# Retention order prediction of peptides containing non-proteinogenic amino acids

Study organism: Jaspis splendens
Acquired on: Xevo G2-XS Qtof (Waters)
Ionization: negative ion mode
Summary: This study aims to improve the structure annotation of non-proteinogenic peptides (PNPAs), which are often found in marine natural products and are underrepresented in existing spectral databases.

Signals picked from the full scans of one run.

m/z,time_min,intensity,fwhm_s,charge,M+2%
299.043,4.32,3.2e2,1,-,-
116.930,4.33,4.3e2,1,-,-
299.050,4.33,3.6e2,1,-,-
431.096,4.34,4.6e2,1,-,-
91.001,4.34,3.2e2,1,-,-
350.065,4.34,4.2e2,1,-,-
319.906,4.35,3.3e2,1,-,-
164.054,4.35,3.0e2,1,-,-
323.890,4.35,4.0e2,0,-,-
348.049,4.35,3.3e2,2,-,-
323.902,4.35,3.3e2,1,-,-
319.894,4.36,5.2e2,1,-,-
116.928,4.36,4.6e2,1,-,-
453.951,4.37,3.5e2,1,-,-
196.037,4.37,3.0e2,0,-,-
331.053,4.37,6.1e2,1,-,-
321.890,4.37,5.1e2,1,-,-
353.976,4.37,2.8e2,1,-,-
201.801,4.37,2.8e2,1,-,-
327.878,4.37,4.2e2,2,-,-
160.842,4.37,3.8e2,1,-,-
145.927,4.37,2.9e2,1,-,-
327.872,4.37,2.9e2,2,-,-
299.055,4.38,4.8e2,1,-,-
472.009,4.38,3.0e2,1,-,-
451.955,4.38,4.4e2,2,-,-
347.171,4.38,4.3e2,1,-,-
347.042,4.38,4.1e2,2,-,-
165.048,4.39,4.8e2,3,-,-
116.928,4.39,5.1e2,1,-,-
353.967,4.39,5.4e2,3,-,-
162.839,4.40,3.6e2,1,-,-
431.097,4.40,5.6e2,3,-,-
350.060,4.40,4.6e2,1,-,-
116.925,4.40,3.0e2,1,-,-
299.046,4.40,2.8e2,1,-,-
212.978,4.40,4.8e2,1,-,-
160.843,4.42,3.9e2,1,-,-
299.050,4.42,4.1e2,1,-,-
308.972,4.42,2.8e2,1,-,-
219.851,4.43,3.5e2,1,-,-
159.109,4.43,2.9e2,1,-,-
323.888,4.44,4.8e2,1,-,-
348.052,4.44,3.5e2,1,-,-
347.041,4.44,3.4e2,0,-,-
119.056,4.44,3.8e2,2,-,-
212.979,4.44,2.8e2,1,-,-
323.884,4.45,3.8e2,1,-,-
347.045,4.45,3.1e2,1,-,-
197.824,4.46,3.2e2,1,-,-
431.091,4.46,3.2e2,0,-,-
116.934,4.46,3.1e2,1,-,-
350.060,4.46,3.6e2,2,-,-
168.997,4.47,3.2e2,1,-,-
348.043,4.47,3.6e2,1,-,-
199.806,4.47,5.1e2,5,-,-
168.994,4.47,3.2e2,1,-,-
235.926,4.47,2.8e2,3,-,-
102.951,4.48,3.7e2,1,-,-
348.049,4.49,4.9e2,1,-,-
101.944,4.50,2.8e2,1,-,-
235.928,4.50,2.7e2,1,-,-
299.050,4.50,3.1e2,1,-,-
432.107,4.50,2.7e2,2,-,-
168.992,4.50,3.5e2,1,-,-
127.869,4.51,3.4e2,1,-,-
350.056,4.51,2.8e2,1,-,-
301.035,4.51,5.3e2,0,-,-
159.100,4.52,3.1e2,1,-,-
347.048,4.52,3.5e2,1,-,-
350.061,4.52,3.6e2,1,1,-
125.873,4.52,2.8e2,2,-,-
348.053,4.54,3.8e2,3,-,-
331.043,4.55,5.0e2,1,-,-
145.931,4.55,3.2e2,4,-,-
347.041,4.56,2.8e2,2,-,-
159.101,4.57,2.7e2,1,-,-
195.820,4.57,4.9e2,1,-,-
350.058,4.57,3.3e2,2,-,-
116.929,4.57,4.4e2,3,-,-
199.806,4.58,5.8e2,2,-,-
350.054,4.58,3.1e2,1,-,-
125.872,4.58,2.7e2,2,-,-
348.046,4.58,3.0e2,1,-,-
350.067,4.59,3.3e2,1,-,-
207.834,4.59,3.0e2,1,-,-
199.809,4.59,4.0e2,1,-,-
145.932,4.60,3.2e2,3,-,-
347.054,4.60,2.7e2,1,-,-
503.180,4.60,4.4e2,1,-,-
199.801,4.60,4.1e2,1,-,-
431.103,4.61,5.4e2,2,-,-
159.102,4.61,2.8e2,1,-,-
350.071,4.61,3.1e2,1,-,-
235.927,4.61,2.7e2,1,-,-
116.927,4.63,3.6e2,2,-,-
146.937,4.64,2.9e2,1,-,-
178.843,4.64,2.7e2,0,-,-
199.802,4.65,2.8e2,1,-,-
116.930,4.65,4.0e2,2,-,-
347.035,4.65,3.8e2,1,-,-
159.102,4.66,3.2e2,4,-,-
199.807,4.66,4.8e2,3,-,-
431.102,4.66,3.2e2,1,-,-
347.042,4.66,2.8e2,1,-,-
116.934,4.66,2.8e2,1,-,-
207.840,4.66,3.1e2,1,-,-
348.051,4.67,2.9e2,1,-,-
145.932,4.67,3.2e2,3,-,-
299.045,4.67,3.3e2,2,-,-
116.930,4.68,3.4e2,0,-,-
179.059,4.71,2.8e2,3,-,-
348.047,4.71,2.7e2,2,-,-
199.806,4.71,6.4e2,3,-,-
339.894,4.71,4.0e2,2,-,-
163.033,4.71,3.9e2,2,-,-
339.898,4.71,3.8e2,2,-,-
481.994,4.71,2.8e2,2,-,-
322.985,4.71,2.8e2,2,-,-
347.047,4.71,2.7e2,0,-,-
347.923,4.71,3.0e2,2,-,-
337.896,4.71,5.4e2,2,-,-
479.987,4.71,5.2e2,3,-,-
353.104,4.71,4.1e2,3,-,-
431.107,4.71,3.0e2,1,-,-
145.929,4.71,2.8e2,1,-,-
162.839,4.72,6.1e2,1,1,32
299.049,4.72,3.5e2,1,-,-
116.928,4.72,3.8e2,3,-,-
160.841,4.72,6.4e2,3,-,-
205.843,4.72,3.6e2,1,-,-
337.903,4.72,3.3e2,1,-,-
221.842,4.72,2.9e2,1,-,-
199.812,4.72,5.2e2,1,-,-
278.995,4.72,3.1e2,1,-,-
322.986,4.73,3.8e2,1,-,-
199.801,4.73,5.6e2,1,-,-
159.106,4.73,3.1e2,2,-,-
350.055,4.74,3.2e2,1,-,-
353.108,4.74,3.9e2,1,-,-
331.044,4.74,4.6e2,1,-,-
125.874,4.75,3.7e2,3,-,-
339.902,4.75,2.9e2,1,-,-
350.063,4.76,4.9e2,0,-,-
159.106,4.76,2.9e2,1,-,-
339.892,4.76,2.8e2,1,-,-
199.801,4.77,3.9e2,1,-,-
348.043,4.77,2.9e2,1,-,-
199.811,4.77,4.5e2,1,-,-
347.036,4.78,3.2e2,1,-,-
159.105,4.78,3.2e2,1,-,-
162.839,4.78,3.0e2,0,-,-
91.002,4.79,2.7e2,1,-,-
162.040,4.79,3.1e2,1,-,-
116.931,4.79,3.7e2,2,-,-
348.052,4.79,3.0e2,2,-,-
199.818,4.79,2.8e2,1,-,-
431.098,4.79,5.2e2,2,-,-
432.110,4.81,3.2e2,1,-,-
159.104,4.81,3.0e2,1,-,-
348.045,4.81,3.2e2,2,-,-
575.127,4.81,3.2e2,1,-,-
146.939,4.82,2.7e2,1,-,-
299.046,4.82,2.8e2,1,-,-
125.873,4.82,2.8e2,1,-,-
350.063,4.82,3.9e2,3,-,-
159.103,4.83,2.9e2,2,-,-
199.805,4.83,5.6e2,3,-,-
116.929,4.83,4.3e2,1,-,-
173.120,4.84,3.1e2,1,-,-
497.965,4.84,2.7e2,1,-,-
523.923,4.85,5.9e2,1,-,-
527.909,4.85,3.4e2,1,-,-
380.073,4.85,3.0e2,1,-,-
177.058,4.85,5.0e2,1,-,-
329.035,4.85,4.9e2,1,-,-
151.037,4.85,3.4e2,1,-,-
347.041,4.86,6.4e2,3,-,-
395.061,4.86,4.7e2,1,-,-
431.102,4.86,5.4e2,1,-,-
462.999,4.86,3.2e2,2,-,-
299.049,4.86,3.1e2,1,-,-
728.176,4.86,5.9e2,1,-,-
507.995,4.86,2.9e2,2,-,-
116.928,4.87,5.4e2,2,-,-
527.919,4.87,4.3e2,1,-,-
348.049,4.87,3.9e2,3,-,-
713.146,4.87,3.3e2,1,-,-
377.051,4.87,6.3e2,1,-,-
487.959,4.87,3.9e2,1,-,-
199.803,4.87,3.7e2,1,-,-
431.108,4.87,2.8e2,1,-,-
852.024,4.87,3.5e2,1,-,-
507.988,4.87,3.4e2,2,-,-
365.053,4.87,3.1e2,0,-,-
345.023,4.88,4.9e2,2,-,-
852.010,4.88,3.0e2,1,-,-
350.061,4.88,3.1e2,1,-,-
345.028,4.89,3.6e2,1,-,-
300.026,4.89,3.0e2,1,-,-
